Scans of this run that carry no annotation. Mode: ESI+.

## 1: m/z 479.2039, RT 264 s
strong (>30%): 479.1994
medium (5-30%): 130.9969 189.0457 193.0619 197.8558 198.9491 200.9386 210.0070 222.0218 230.1247 233.0534 233.0777 235.1636 246.0540 256.9993 277.0979 303.0830 347.0746 359.0065 368.1479 377.1490 418.8633 428.2274 428.6848 428.7220 429.2313 439.2092 439.2384 439.7223 441.3012 476.1904 476.6940 477.1855

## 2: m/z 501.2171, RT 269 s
strong (>30%): 450.2426 501.2097
medium (5-30%): 134.9996 144.9484 145.0131 152.9115 189.0463 194.0921 226.9538 237.0678 239.9057 271.9114 277.0995 278.0994 336.9573 340.9952 359.9689 362.9353 362.9922 366.1270 414.1926 414.6990 431.7630 434.7995 442.7744 446.4546 450.7393 450.9147 451.2401 458.2170 461.1228 461.2307 465.1702 498.2079 498.7070 499.2057

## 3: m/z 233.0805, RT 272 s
strong (>30%): 233.0786
medium (5-30%): 118.0625 129.0657 145.1018 146.9971 147.0598 151.9361 157.0741 158.9226 161.0976 162.9850 163.0307 169.0415 174.0880 183.0308 189.0519 189.1061 193.9756 194.0006 198.1192 198.9717 210.0994 214.9211 215.1286 216.0927 221.0859
weak (<5%): 162.0032 209.9841 213.9187

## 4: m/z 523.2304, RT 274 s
strong (>30%): 472.2501 523.2249
medium (5-30%): 163.9417 171.0345 175.0530 228.9218 233.0839 233.1994 245.0406 247.1479 265.1023 275.8273 276.9754 318.3385 319.1060 326.1516 327.9763 336.9646 347.0044 361.6625 390.1372 396.1351 415.2045 436.2127 443.5117 458.1318 468.9550 472.0329 472.2059 472.7635 478.7369 480.2513 482.3361 520.2169 520.2578 520.7206

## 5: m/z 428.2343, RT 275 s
strong (>30%): 428.2304
medium (5-30%): 153.0986 166.0891 199.1205 204.0369 210.1167 215.1867 218.0954 247.0635 254.9458 274.9752 284.1355 296.9508 313.2176 314.0952 327.0003 331.2172 336.9098 352.9501 368.0182 376.9058 384.9070 405.0093 416.9920 419.2342 425.2216 426.2502
weak (<5%): 149.0163 170.0858 181.9956 264.9597 279.0593 333.2268 338.1859 384.0875 417.7563

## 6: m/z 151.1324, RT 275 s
strong (>30%): 134.0975 135.1042
medium (5-30%): 96.0444 103.0507 106.0635 110.9739 113.0355 120.0808 122.0639 128.9798 130.0443 132.0018 132.9999 135.1314 136.1090 138.0902 151.1292
weak (<5%): 90.9738 110.0059 118.0668 134.1246 148.1115

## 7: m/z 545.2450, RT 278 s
strong (>30%): 494.2711 545.2380
medium (5-30%): 136.0746 169.0518 189.0458 225.0658 234.0754 337.2637 338.2773 341.9329 357.9553 414.9705 424.4826 443.1973 447.0308 448.8757 471.9939 479.1245 485.2645 494.7638 495.2701 502.2573 503.2403 505.2469 510.5258 534.1304 542.2290 542.7291 543.2250 543.2762 543.7382
weak (<5%): 236.9678 452.9453 499.3148 500.5474 541.1816

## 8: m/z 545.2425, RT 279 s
strong (>30%): 169.0492 212.1062 234.0724 249.9403 262.8583 292.9859 299.0396 376.9561 405.1896 463.0008 474.4921 481.4798 494.2660 494.7747 499.9688 521.2206 542.2378 542.7297 543.2264
medium (5-30%): 175.0320 230.1490 236.9739 298.1214 337.0925 388.8960 417.0733 436.8395 450.8766 470.9915 481.9166 494.0281 495.2768 495.7769 502.0670 502.7405 536.1240

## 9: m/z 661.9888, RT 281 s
strong (>30%): 659.9849
medium (5-30%): 201.1109 242.1148 338.0030 346.2448 349.1022 358.4338 400.2494 421.4295 430.4078 435.4555 437.8925 447.1783 448.9391 454.0432 462.9195 469.0198 479.9440 492.4503 508.8905 509.5013 516.6644 518.8154 554.0775 554.4664 563.0470 563.5571 569.0604 584.9167 590.0831 595.9617 602.0090 616.9040 620.8782 623.0571 659.2301

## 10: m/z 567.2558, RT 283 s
strong (>30%): 567.2517
medium (5-30%): 167.0190 189.0377 277.0914 343.1523 363.1440 378.1975 408.0833 412.1337 413.2617 414.9626 441.0007 451.0585 458.7157 475.0299 476.8752 480.2275 483.1758 493.0025 502.7586 507.2890 516.2800 516.7867 517.7869 518.2761 520.1445 521.7979 525.2496 527.2903 527.7748 563.0896 564.2506 564.7421 564.7587 564.7700 565.7515

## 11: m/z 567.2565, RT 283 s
strong (>30%): 134.9996 233.0627 251.0862 258.9238 277.0947 310.9851 347.0711 378.9022 455.4479 470.7885 475.9585 476.9272 477.4794 477.9013 481.2484 484.0335 502.2565 505.8377 507.2815 516.1307 516.2860 516.7817 517.2803 520.4939 521.1661 548.4888 564.2322 564.6017 564.7436 565.2463 565.2876
medium (5-30%): 262.9229 456.9825 462.0549 510.1438 514.0845

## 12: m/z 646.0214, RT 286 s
strong (>30%): 644.0098
medium (5-30%): 646.0120
weak (<5%): 644.4029

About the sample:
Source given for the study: mixed oral bacterial isolates
Acquired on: maXis
Material: biofilm extract
Title: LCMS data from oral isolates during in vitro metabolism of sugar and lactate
